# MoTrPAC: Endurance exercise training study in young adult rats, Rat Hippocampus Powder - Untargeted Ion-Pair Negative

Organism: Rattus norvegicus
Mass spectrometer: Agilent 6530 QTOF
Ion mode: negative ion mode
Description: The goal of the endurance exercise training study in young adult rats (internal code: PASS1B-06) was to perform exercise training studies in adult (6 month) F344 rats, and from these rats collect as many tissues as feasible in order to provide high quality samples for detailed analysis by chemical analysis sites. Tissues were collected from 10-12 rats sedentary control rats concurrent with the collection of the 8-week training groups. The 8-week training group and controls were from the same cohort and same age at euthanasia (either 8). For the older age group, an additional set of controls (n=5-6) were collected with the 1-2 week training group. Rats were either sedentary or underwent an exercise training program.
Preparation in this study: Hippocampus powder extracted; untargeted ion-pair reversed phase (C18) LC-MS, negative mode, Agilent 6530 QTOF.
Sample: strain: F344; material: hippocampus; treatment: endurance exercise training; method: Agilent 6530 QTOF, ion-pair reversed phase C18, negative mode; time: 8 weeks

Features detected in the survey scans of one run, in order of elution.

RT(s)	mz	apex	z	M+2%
519	586.048	1.6e3	-	-
519	614.046	1.4e3	-	-
519	537.994	1.2e3	-	-
519	815.024	1.2e3	-	-
520	532.044	4.0e3	1	-
520	516.012	3.3e3	-	-
520	937.091	1.8e3	-	-
520	1191.106	1.3e3	-	-
520	617.019	1.2e3	-	-
520	568.046	1.2e3	-	-
520	975.131	1.1e3	-	-
521	885.056	3.4e3	1	-
521	600.988	1.6e3	-	-
522	1011.310	2.0e3	1	-
523	970.030	1.7e3	1	-
523	116.928	1.3e3	-	-
524	463.012	1.3e3	-	-
525	506.157	1.6e3	-	-
525	1096.289	1.2e3	1	-
531	505.002	1.2e3	-	-
536	130.945	1.7e3	-	-
538	528.138	1.3e3	-	-
538	328.046	1.3e3	-	-
539	1002.171	4.4e3	1	-
539	506.157	4.1e3	-	-
539	59.015	1.1e3	-	-
541	940.199	4.8e3	1	-
541	636.128	3.1e3	-	-
541	306.077	3.0e3	-	-
541	962.185	2.6e3	1	-
541	844.359	2.6e3	-	-
541	671.078	2.1e3	-	-
541	651.096	2.0e3	1	-
541	657.108	1.8e3	-	-
541	734.065	1.3e3	-	-
541	753.083	1.3e3	-	-
541	871.174	1.0e3	-	-
542	802.313	1.2e3	-	-
542	928.710	1.2e3	-	-
543	1091.253	1.6e3	-	-
543	1101.745	1.1e3	2	-
544	275.089	3.0e3	-	-
544	917.218	1.8e3	2	-
544	948.171	1.6e3	1	37
545	652.172	4.7e3	1	-
545	667.064	3.2e3	1	61
545	261.074	2.9e3	-	-
545	773.198	2.4e3	1	-
545	928.208	1.4e3	-	-
545	1055.270	1.3e3	1	-
546	909.221	1.3e3	-	-
546	637.129	1.0e3	-	-
547	656.111	3.6e3	-	-
547	1007.241	2.4e3	-	-
547	247.057	1.9e3	-	-
547	731.101	1.8e3	-	-
547	395.088	1.8e3	-	-
547	931.204	1.3e3	-	-
547	961.203	1.2e3	-	-
547	1009.245	1.1e3	-	-
548	1166.271	1.8e3	-	-
548	974.204	1.7e3	-	-
548	881.192	1.6e3	1	-
548	661.127	1.3e3	-	-
548	903.174	1.2e3	-	-
548	1188.254	1.1e3	-	-
548	1029.221	1.1e3	-	-
550	397.037	2.1e3	-	-
550	740.085	1.7e3	-	-
550	762.067	1.1e3	-	-
551	1038.022	3.4e3	-	-
551	279.010	2.0e3	-	-
551	485.101	1.8e3	-	-
551	1148.219	1.4e3	1	45
551	1170.205	1.2e3	-	-
551	206.031	1.0e3	-	-
553	866.142	3.0e3	1	-
553	304.063	1.9e3	-	-
553	564.064	1.4e3	-	-
553	860.129	1.1e3	-	-
554	1055.196	4.1e3	1	-
554	1033.216	3.4e3	1	-
554	117.019	3.3e3	-	-
554	676.063	1.8e3	-	-
554	350.037	1.5e3	-	-
555	632.099	4.2e3	-	-
555	865.117	3.1e3	-	-
555	654.082	3.0e3	-	-
555	421.065	2.7e3	-	-
555	1077.178	2.5e3	1	-
555	557.092	2.3e3	-	-
555	768.126	2.3e3	-	-
555	843.136	2.1e3	-	-
555	443.046	2.0e3	-	-
555	1076.156	1.7e3	-	-
555	980.117	1.7e3	-	-
555	761.041	1.3e3	-	-
555	882.112	1.2e3	-	-
556	790.107	1.6e3	-	-
556	888.122	1.3e3	-	-
556	1099.155	1.2e3	1	-
556	1098.136	1.0e3	-	-
557	1079.176	3.7e3	-	-
557	868.139	3.3e3	1	-
557	1035.210	3.3e3	-	-
557	322.045	2.0e3	-	-
557	931.133	1.8e3	1	-
557	1101.154	1.8e3	-	-
557	415.112	1.3e3	-	-
557	947.099	1.1e3	-	-
558	1062.020	4.4e3	-	-
558	805.988	4.1e3	-	-
558	966.004	3.8e3	-	-
558	61.989	3.3e3	-	-
558	236.023	3.0e3	-	-
558	720.099	2.5e3	-	-
558	1037.930	2.5e3	-	-
558	404.149	1.8e3	-	-
558	805.079	1.2e3	-	-
558	711.105	1.2e3	-	-
559	859.069	2.7e3	-	-
559	711.030	2.6e3	-	-
559	820.046	2.6e3	-	-
559	717.124	1.9e3	-	-
559	714.084	1.3e3	-	-
559	783.094	1.3e3	-	-
559	642.021	1.2e3	-	-
560	798.065	4.3e3	1	-
560	669.033	2.8e3	-	-
560	951.135	1.7e3	-	-
560	934.095	1.5e3	-	-
560	683.168	1.2e3	-	-
561	1177.200	2.1e3	1	-
561	1197.052	2.0e3	-	-
561	912.108	1.4e3	1	-
561	1169.053	1.3e3	-	-
561	685.006	1.0e3	-	-
562	800.031	1.1e3	-	-
563	981.086	4.6e3	1	-
563	330.045	3.5e3	-	-
563	823.082	2.1e3	-	-
563	664.972	1.4e3	-	-
564	1010.075	1.0e3	-	-
565	819.073	3.4e3	1	-
565	778.045	2.6e3	-	-
565	589.034	1.3e3	-	-
566	643.117	3.0e3	-	-
566	953.132	1.6e3	1	-
566	726.029	1.3e3	-	-
567	994.116	2.7e3	1	-
567	841.059	1.8e3	-	-
567	1038.083	1.7e3	1	-
567	975.104	1.5e3	-	-
567	88.041	1.5e3	-	-
567	165.041	1.2e3	-	-
568	931.162	3.1e3	1	-
568	1016.094	1.8e3	1	-
568	732.067	1.6e3	-	-
568	890.136	1.6e3	-	-
568	284.089	1.4e3	-	-
569	521.106	3.8e3	1	-
569	499.129	2.5e3	-	-
569	580.057	2.4e3	1	43
569	742.113	2.1e3	1	-
569	755.105	1.4e3	-	-
570	477.146	1.8e3	-	-
570	1044.095	1.7e3	-	-
570	405.009	1.0e3	-	-
571	543.086	2.0e3	-	-
571	585.070	1.8e3	1	-
571	409.019	1.3e3	-	-
571	546.106	1.3e3	-	-
572	387.044	3.7e3	1	-
572	1096.048	1.8e3	1	-
572	740.115	1.8e3	1	-
572	718.139	1.6e3	-	-
572	976.115	1.5e3	-	-
572	915.168	1.3e3	-	-
572	998.095	1.3e3	-	-
572	708.102	1.1e3	1	-
572	959.126	1.1e3	-	-
572	481.050	1.1e3	-	-
572	935.144	1.0e3	1	-
573	686.123	4.6e3	1	-
573	1004.116	4.4e3	1	-
573	1028.106	4.3e3	1	16
573	1000.110	3.7e3	1	21
573	415.034	3.0e3	1	-
573	612.065	2.7e3	-	-
573	435.120	2.3e3	1	-
573	130.051	2.3e3	-	-
573	505.060	2.3e3	-	-
573	759.113	2.3e3	1	-
573	1023.099	1.8e3	-	-
573	710.041	1.6e3	-	-
573	491.029	1.6e3	-	-
573	907.071	1.6e3	-	-
573	1026.101	1.4e3	-	-
573	1177.153	1.3e3	1	-
573	929.053	1.3e3	-	-
573	937.147	1.2e3	1	-
573	799.065	1.2e3	-	-
573	821.055	1.2e3	-	-
573	688.059	1.2e3	-	-
574	450.030	1.4e3	-	-
574	1020.090	1.2e3	1	-
575	456.048	3.9e3	1	-
575	653.078	2.3e3	-	-
575	478.031	2.0e3	-	-
575	415.096	2.0e3	-	-
575	610.060	1.4e3	-	-
576	675.061	1.8e3	-	-
576	397.087	1.6e3	-	-
576	673.055	1.5e3	-	-
577	1147.145	2.8e3	1	25
577	1169.126	2.2e3	1	37
577	996.086	1.8e3	1	-
577	974.103	1.5e3	-	-
577	259.018	1.4e3	-	-
577	1191.104	1.4e3	-	-
578	777.077	4.1e3	1	-
578	497.101	3.3e3	1	-
578	392.112	2.8e3	-	-
578	906.122	1.4e3	-	-
578	862.054	1.3e3	-	-
578	1192.193	1.2e3	-	-
578	1170.209	1.1e3	-	-
578	771.061	1.0e3	-	-
579	1183.078	2.5e3	-	-
579	1084.087	2.3e3	1	-
579	878.051	1.7e3	-	-
579	832.032	1.7e3	-	-
579	662.048	1.6e3	-	-
579	547.002	1.6e3	-	-
579	1106.070	1.6e3	1	-
579	961.084	1.3e3	-	-
579	905.128	1.2e3	-	-
579	1177.073	1.1e3	-	-
579	659.115	1.1e3	-	-
580	834.088	4.2e3	1	-
580	856.070	3.6e3	-	-
580	810.051	3.6e3	-	-
580	665.023	3.0e3	-	-
580	917.126	1.9e3	-	-
580	963.151	1.4e3	-	-
580	939.106	1.4e3	1	61
580	1152.052	1.2e3	1	-
580	1155.086	1.2e3	1	-
580	275.018	1.1e3	-	-
580	483.038	1.1e3	-	-
580	1039.040	1.1e3	-	-
580	228.996	1.0e3	-	-
581	207.015	4.3e3	-	-
581	687.050	3.9e3	1	15
581	718.041	3.3e3	1	-
581	135.030	3.0e3	-	-
581	968.045	1.9e3	-	-
581	138.971	1.7e3	-	-
581	1067.036	1.4e3	-	-
581	576.072	1.0e3	-	-
582	464.000	3.7e3	1	-
582	672.020	2.3e3	-	-
582	1108.093	2.1e3	1	-
582	1130.073	1.8e3	-	-
582	740.022	1.5e3	-	-
582	694.001	1.5e3	-	-
582	990.023	1.5e3	-	-
582	548.978	1.3e3	-	-
582	591.094	1.1e3	-	-
583	929.006	3.1e3	1	-
583	678.097	2.9e3	1	-
583	962.068	2.8e3	1	-
583	801.078	2.7e3	1	-
583	682.129	2.4e3	-	-
583	160.044	2.3e3	-	-
583	823.060	1.8e3	-	-
583	146.966	1.7e3	-	-
583	639.045	1.4e3	-	-
583	424.977	1.1e3	-	-
584	846.021	4.9e3	1	-
584	504.077	3.8e3	1	-
584	868.001	3.4e3	-	-
584	526.996	2.8e3	-	-
584	889.984	1.8e3	-	-
584	628.012	1.4e3	-	-
584	487.972	1.4e3	-	-
584	845.039	1.4e3	-	-
584	950.992	1.3e3	-	-
584	649.991	1.1e3	-	-
586	184.986	2.3e3	-	-
586	195.992	1.0e3	-	-
587	1185.090	3.7e3	1	22
587	59.014	2.4e3	-	-
587	827.043	2.4e3	-	-
587	1146.066	1.6e3	-	-
587	282.952	1.2e3	-	-
587	659.933	1.2e3	-	-
587	444.024	1.0e3	-	-
588	61.989	4.0e3	-	-
588	539.985	2.7e3	-	-
588	938.004	2.3e3	-	-
588	709.119	1.9e3	-	-
588	357.089	1.7e3	-	-
588	369.275	1.7e3	-	-
588	306.077	1.6e3	-	-
588	884.000	1.6e3	-	-
588	928.060	1.6e3	-	-
588	708.144	1.1e3	-	-
588	561.966	1.0e3	-	-
589	764.056	4.2e3	1	-
589	605.108	3.4e3	-	-
589	959.982	3.1e3	-	-
590	882.034	4.2e3	-	-
590	904.017	3.6e3	-	-
590	1107.140	3.4e3	1	-
590	806.048	3.2e3	-	-
590	1068.119	2.0e3	-	-
590	800.036	1.3e3	-	-
590	1129.123	1.2e3	-	-
591	696.144	3.2e3	1	-
591	1104.046	2.3e3	-	-
591	768.102	1.7e3	-	-
591	1180.031	1.3e3	-	-
591	771.077	1.3e3	-	-
591	675.106	1.2e3	-	-
591	856.093	1.2e3	-	-
592	1048.078	4.1e3	1	-
592	798.934	3.2e3	-	-
592	1102.080	1.9e3	-	-
592	820.917	1.5e3	-	-
592	1147.046	1.4e3	1	-
592	1135.107	1.4e3	1	-
592	1070.056	1.3e3	-	-
592	458.939	1.0e3	-	-
592	1045.140	1.0e3	-	-
593	722.950	3.6e3	-	-
593	782.017	3.0e3	1	-
593	885.970	2.9e3	-	-
593	436.957	2.5e3	-	-
593	1042.058	2.2e3	1	-
593	641.206	2.0e3	1	-
593	1010.134	1.8e3	-	-
593	1160.911	1.2e3	-	-
593	545.972	1.2e3	-	-
593	1084.929	1.1e3	-	-
593	934.055	1.0e3	-	-
594	1018.981	4.8e3	-	-
594	1062.946	4.4e3	1	-
594	523.989	3.9e3	1	-
594	685.005	3.7e3	-	-
594	720.013	2.5e3	-	-
594	1046.982	2.1e3	-	-
594	345.009	2.0e3	-	-
594	912.074	1.9e3	-	-
594	716.939	1.8e3	-	-
594	1056.932	1.5e3	-	-
594	907.954	1.3e3	-	-
595	999.110	2.5e3	1	-
595	781.037	2.4e3	-	-
595	868.071	2.0e3	-	-
595	1143.974	1.8e3	-	-
595	1134.017	1.8e3	-	-
595	826.037	1.7e3	-	-
595	790.005	1.5e3	-	-
595	1171.964	1.5e3	-	-
595	706.990	1.4e3	-	-
595	681.072	1.4e3	-	-
595	905.965	1.4e3	-	-
595	739.005	1.4e3	-	-
595	1021.089	1.1e3	-	-
596	686.054	4.8e3	-	-
598	789.003	4.7e3	-	-
598	1158.008	3.8e3	-	-
598	441.041	2.3e3	-	-
598	807.046	2.2e3	-	-
598	1136.024	1.9e3	-	-
598	773.079	1.7e3	-	-
598	697.181	1.4e3	-	-
598	1034.122	1.0e3	-	-
598	951.142	1.0e3	-	-
599	693.002	4.5e3	-	-
599	1175.041	3.4e3	1	-
599	818.012	2.6e3	-	-
599	369.001	2.6e3	-	-
599	530.007	2.4e3	-	-
599	1120.033	2.4e3	-	-
599	532.981	2.3e3	-	-
599	869.051	2.1e3	-	-
599	730.979	2.1e3	-	-
599	831.966	1.8e3	-	-
599	670.963	1.7e3	-	-
599	1131.973	1.7e3	-	-
599	682.958	1.6e3	-	-
599	803.977	1.5e3	-	-
599	612.013	1.3e3	-	-
599	918.999	1.2e3	-	-
599	980.932	1.1e3	-	-
600	769.991	4.6e3	1	-
600	897.016	4.2e3	1	12
600	1197.021	3.5e3	1	-
